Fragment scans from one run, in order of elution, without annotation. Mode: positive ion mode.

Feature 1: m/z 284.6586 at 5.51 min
155.076:25 186.083:21 197.124:23 199.160:18 214.115:21 223.121:100 232.120:95 233.124:44 241.131:63 253.136:44 262.142:40 265.994:19 271.145:54 273.151:19

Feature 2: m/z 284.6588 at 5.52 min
143.088:21 155.144:19 162.065:21 181.050:21 205.255:21 214.115:26 223.117:100 232.123:67 241.126:30 244.142:21 251.143:26 253.139:39 262.146:61 263.135:23

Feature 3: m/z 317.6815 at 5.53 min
145.102:35 243.149:25 257.146:48 265.141:26 266.080:22 266.161:20 299.206:27 301.179:23 303.673:76 304.169:25 306.172:100 306.674:68 307.177:27 315.175:31

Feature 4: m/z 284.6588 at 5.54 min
169.087:17 214.110:30 223.120:100 232.121:33 237.000:15 241.124:95 241.740:17 243.124:16 253.139:83 259.135:25 262.146:40 271.147:41 271.170:20 273.156:25

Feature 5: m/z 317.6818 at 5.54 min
165.092:15 187.241:11 203.108:18 241.137:14 256.145:21 265.147:12 283.165:11 295.168:21 302.193:19 303.668:19 306.175:100 306.675:32 307.178:13 315.175:22

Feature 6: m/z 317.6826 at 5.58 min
137.040:20 149.013:18 165.092:40 203.106:22 257.151:35 265.148:17 266.152:20 268.148:18 270.155:18 275.144:20 278.165:29 303.688:42 306.176:100 306.691:15

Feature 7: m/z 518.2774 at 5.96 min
413.239:62 431.246:65 432.247:29 449.258:91 450.260:25 465.251:41 466.256:19 467.267:45 468.278:30 493.244:18 495.259:100 496.263:44 515.360:89 516.360:21

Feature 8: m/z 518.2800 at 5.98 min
395.222:26 413.237:44 414.239:20 431.245:41 446.234:19 447.246:32 449.259:76 465.253:23 467.267:47 493.250:21 495.265:100 496.263:19 515.359:44 516.369:24

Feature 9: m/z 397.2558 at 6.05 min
111.083:4 114.065:4 137.135:5 203.182:5 223.138:5 225.118:5 241.087:5 245.117:5 293.125:7 326.161:4 359.214:4 371.116:5 395.302:9 397.254:100

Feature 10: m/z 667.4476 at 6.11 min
213.084:6 335.188:14 337.241:4 353.201:100 354.202:11 355.197:4 357.193:5 371.212:61 372.215:16 373.217:5 667.446:53

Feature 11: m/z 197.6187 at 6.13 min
83.070:21 83.086:33 130.062:20 132.048:27 133.056:23 153.025:22 171.033:31 172.038:21 177.107:34 186.111:100 187.116:32 189.041:29 195.116:84 196.106:23

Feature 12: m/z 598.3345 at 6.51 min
135.010:11 147.064:11 162.056:66 190.053:28 208.062:100 355.265:77 373.277:15 381.215:11 401.690:18 446.255:12 504.119:11 575.293:25 580.331:12 595.324:18

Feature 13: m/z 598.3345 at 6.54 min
151.105:5 162.056:41 163.057:5 190.050:22 201.160:5 208.060:100 209.065:5 299.256:5 355.265:26 356.264:13 562.320:5 580.324:9 596.398:5 598.337:5

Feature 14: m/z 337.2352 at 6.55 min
131.002:10 149.084:9 185.134:10 235.157:11 244.998:9 247.149:9 257.075:11 272.145:14 280.137:10 282.032:11 285.698:16 299.118:9 335.217:43 337.238:100

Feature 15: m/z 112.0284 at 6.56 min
78.996:16 84.014:46 89.039:13 93.022:23 98.007:18 99.022:14 100.019:13 103.022:32 112.028:100

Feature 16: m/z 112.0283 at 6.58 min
88.005:23 88.023:13 98.018:12 99.019:4 103.022:13 112.028:100

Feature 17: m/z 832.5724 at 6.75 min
299.259:97 300.263:20 357.283:3 437.193:21 438.194:7 440.278:100 441.282:20 442.282:4

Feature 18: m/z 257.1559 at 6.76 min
107.085:17 119.088:13 121.103:12 147.116:14 170.076:20 186.096:11 197.099:14 199.064:13 225.134:100 233.131:25 234.137:95 237.142:23 243.145:19 246.149:40

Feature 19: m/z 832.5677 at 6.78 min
268.266:3 299.259:100 300.263:23 357.279:5 437.195:31 438.195:8 440.278:85 441.279:15

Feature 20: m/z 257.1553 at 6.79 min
161.133:8 177.087:8 178.096:10 225.135:34 233.132:49 234.138:100 236.142:8 237.149:10 239.095:10 242.138:10 243.144:32 245.137:9 246.149:77 255.154:21

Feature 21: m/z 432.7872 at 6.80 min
119.082:13 147.118:12 181.124:21 357.279:100 358.284:21 403.274:20 405.782:14 412.276:75 412.775:53 413.235:33 421.277:56 421.784:42 423.279:11 431.249:51

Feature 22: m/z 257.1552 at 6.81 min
81.068:14 107.084:20 121.101:10 147.120:11 156.075:10 184.985:11 191.090:11 225.133:100 233.132:76 234.139:95 237.136:13 243.147:20 246.146:85 255.153:18

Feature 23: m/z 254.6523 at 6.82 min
135.057:19 159.118:21 164.080:11 170.081:18 175.147:17 178.096:12 181.056:15 189.087:12 190.104:12 211.118:11 225.132:100 233.140:21 234.141:90 246.152:14

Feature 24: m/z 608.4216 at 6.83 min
175.149:14 232.055:13 357.281:95 358.282:25 413.241:39 414.240:21 415.237:15 431.251:50 447.244:43 448.249:17 449.256:51 467.269:28 599.413:16 608.416:100

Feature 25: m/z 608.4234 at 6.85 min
135.111:20 177.176:16 187.151:20 247.168:18 357.280:100 358.286:21 413.235:33 447.242:43 450.265:18 458.272:17 573.319:16 599.927:21 605.437:17 606.369:19

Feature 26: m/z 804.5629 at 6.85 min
329.249:6 355.269:5 357.279:17 358.280:9 408.312:5 409.256:6 410.265:6 413.267:75 414.273:14 415.281:100 416.289:12 417.293:6 433.293:17 608.419:5

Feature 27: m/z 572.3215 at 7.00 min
122.063:28 140.071:25 158.082:35 176.094:20 299.261:92 385.278:27 422.179:21 435.185:26 485.262:23 500.285:28 501.285:21 518.294:95 570.290:19 572.321:100

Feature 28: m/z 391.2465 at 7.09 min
110.072:10 130.991:12 137.046:17 165.093:11 189.112:12 255.132:10 338.195:37 347.197:14 348.115:11 355.280:24 358.718:19 371.290:12 389.177:17 391.242:100

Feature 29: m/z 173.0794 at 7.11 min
112.025:10 114.089:10 132.958:5 150.019:14 151.939:11 154.983:7 173.078:100

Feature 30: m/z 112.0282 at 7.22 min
78.999:12 88.005:41 88.022:41 89.004:14 90.016:20 93.020:37 93.998:11 97.008:42 98.016:18 98.982:11 100.014:21 106.014:67 107.011:13 112.030:100

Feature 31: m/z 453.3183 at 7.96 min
95.084:6 97.099:6 115.039:10 201.161:7 217.157:7 261.188:7 285.181:6 287.273:5 327.200:8 357.284:7 417.300:6 437.332:5 451.327:6 453.321:100

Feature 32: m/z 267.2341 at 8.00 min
103.045:7 111.078:10 120.066:6 148.125:7 163.071:8 176.978:6 181.126:6 194.996:6 195.021:7 207.182:12 228.979:7 229.956:7 232.814:8 267.233:100

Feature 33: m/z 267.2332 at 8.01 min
130.997:6 175.032:10 177.009:7 191.045:7 191.181:6 199.172:7 204.929:9 220.129:8 223.098:8 224.938:6 237.190:6 246.134:8 249.152:12 267.232:100

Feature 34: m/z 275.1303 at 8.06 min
131.000:84 133.005:73 136.931:39 161.089:63 172.953:57 175.116:53 197.050:41 210.970:92 220.165:90 246.988:51 257.272:39 267.133:61 273.131:45 273.169:100

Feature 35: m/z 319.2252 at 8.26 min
86.096:8 136.090:10 136.933:10 175.078:8 232.085:11 235.171:10 245.094:9 247.163:14 265.001:8 275.165:14 307.691:10 308.154:12 317.290:9 319.225:100

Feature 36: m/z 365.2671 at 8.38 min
121.105:5 125.060:4 137.061:7 138.063:7 149.063:4 307.263:6 318.193:6 321.207:8 341.197:6 345.276:6 363.251:31 363.292:14 363.338:14 365.268:100

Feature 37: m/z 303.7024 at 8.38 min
147.117:18 161.045:16 176.106:12 187.156:12 192.957:21 211.206:13 233.153:14 242.166:15 251.169:13 272.180:19 279.346:14 292.193:100 292.694:98 293.194:22

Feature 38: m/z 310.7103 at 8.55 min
135.118:43 149.132:27 192.968:20 231.155:18 240.166:27 249.175:21 267.147:19 288.701:17 292.264:100 297.696:22 299.203:95 299.706:44 308.209:48 309.139:20

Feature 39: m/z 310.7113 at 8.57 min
97.989:21 111.078:16 133.101:15 159.008:15 206.141:19 211.142:18 240.162:35 245.225:23 249.172:27 292.263:100 293.261:20 299.201:74 299.705:44 309.130:23

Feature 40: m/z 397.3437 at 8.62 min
86.054:9 98.984:20 114.104:12 149.023:10 155.013:22 173.130:14 174.137:10 294.280:35 322.275:52 350.340:22 352.169:10 379.334:100 380.343:21 395.262:14

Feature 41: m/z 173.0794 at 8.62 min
88.013:13 113.057:5 173.078:100

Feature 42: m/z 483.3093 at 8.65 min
98.985:25 109.100:8 155.012:100 173.020:28 219.173:7 229.050:47 229.197:8 409.268:17 423.364:17 441.375:42 442.374:15 443.304:7 481.366:13 483.310:57

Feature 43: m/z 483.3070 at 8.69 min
98.985:20 155.010:100 166.090:8 173.023:27 229.049:79 230.047:8 311.296:18 313.300:8 409.280:15 432.757:8 441.368:20 443.311:14 481.367:20 483.304:80

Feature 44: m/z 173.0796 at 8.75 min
113.939:9 129.937:5 131.068:9 151.937:12 160.128:5 167.028:10 173.077:100

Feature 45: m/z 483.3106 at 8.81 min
98.984:21 155.010:100 161.134:12 173.023:17 187.038:19 227.187:11 229.046:32 231.175:11 321.276:18 409.266:13 439.355:85 440.361:24 441.362:20 483.306:31

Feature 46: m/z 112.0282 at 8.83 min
81.010:27 84.015:27 86.038:42 89.000:30 96.985:35 97.010:37 98.015:27 100.017:35 100.032:32 106.014:37 107.010:39 109.019:29 110.019:27 112.028:100

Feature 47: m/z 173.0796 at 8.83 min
112.991:10 116.989:16 127.098:7 133.967:9 150.014:6 155.973:7 173.081:100

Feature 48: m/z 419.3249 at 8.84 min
137.060:30 138.065:9 151.074:6 155.011:15 172.121:7 286.078:6 357.292:6 361.308:8 399.325:14 400.298:11 403.356:6 417.278:10 417.334:36 419.323:100

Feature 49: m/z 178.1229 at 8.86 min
91.051:10 102.057:9 119.048:12 121.035:11 136.119:13 137.092:7 149.022:9 149.136:10 150.015:8 167.024:8 178.126:100

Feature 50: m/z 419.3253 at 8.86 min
125.131:5 137.061:67 138.069:3 155.010:5 161.094:4 165.090:4 173.131:5 293.279:4 361.309:6 375.285:4 399.320:4 417.307:5 417.337:23 419.324:100

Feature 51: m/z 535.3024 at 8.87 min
115.036:2 176.993:5 184.074:6 195.004:19 201.047:2 269.038:4 341.301:10 342.312:3 343.309:2 443.245:3 461.268:5 517.284:3 533.411:2 535.299:100

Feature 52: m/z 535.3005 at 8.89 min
97.101:3 176.992:4 184.074:7 186.140:2 195.004:17 269.042:5 300.262:3 341.305:13 342.311:2 381.289:2 407.280:2 443.250:4 517.283:3 535.301:100

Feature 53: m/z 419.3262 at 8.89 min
137.059:30 138.060:4 147.117:5 155.013:7 173.003:3 177.122:4 291.727:4 322.837:4 331.830:6 399.328:4 401.807:4 417.341:18 417.377:6 419.323:100

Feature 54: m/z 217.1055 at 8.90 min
85.100:11 125.134:7 151.939:6 158.075:7 207.132:15 207.216:7 217.104:100

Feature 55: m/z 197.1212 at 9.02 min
79.052:10 81.068:12 98.973:22 104.993:14 107.090:10 112.994:14 120.088:12 131.002:75 137.106:11 149.014:100 167.022:63 167.176:17 186.127:12 197.117:18

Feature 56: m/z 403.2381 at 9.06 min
137.046:28 173.084:12 174.093:26 186.125:9 188.076:10 188.108:11 216.141:9 228.140:13 229.146:8 266.174:9 345.160:11 373.192:16 401.269:53 403.237:100

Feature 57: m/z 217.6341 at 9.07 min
95.083:8 119.089:7 131.000:37 132.064:8 136.933:7 149.011:34 167.026:18 183.110:8 197.120:81 197.839:7 198.128:9 205.846:9 206.125:100 215.138:9

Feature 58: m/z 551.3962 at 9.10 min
131.002:4 149.010:4 197.119:8 206.125:11 243.144:5 263.237:4 319.196:9 337.206:21 338.203:8 374.260:100 374.763:27 375.260:15 375.786:5 551.396:15

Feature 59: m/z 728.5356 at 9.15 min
337.206:6 374.258:29 374.762:10 375.265:4 377.267:100 378.270:18 551.399:14 551.897:8

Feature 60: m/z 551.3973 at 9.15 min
131.000:7 149.014:13 197.126:5 206.126:10 263.236:8 337.203:32 337.276:5 338.213:5 374.260:100 374.762:70 375.264:17 393.231:6 407.192:5 551.402:11

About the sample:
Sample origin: Mus musculus
Mass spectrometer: maXis
Preparation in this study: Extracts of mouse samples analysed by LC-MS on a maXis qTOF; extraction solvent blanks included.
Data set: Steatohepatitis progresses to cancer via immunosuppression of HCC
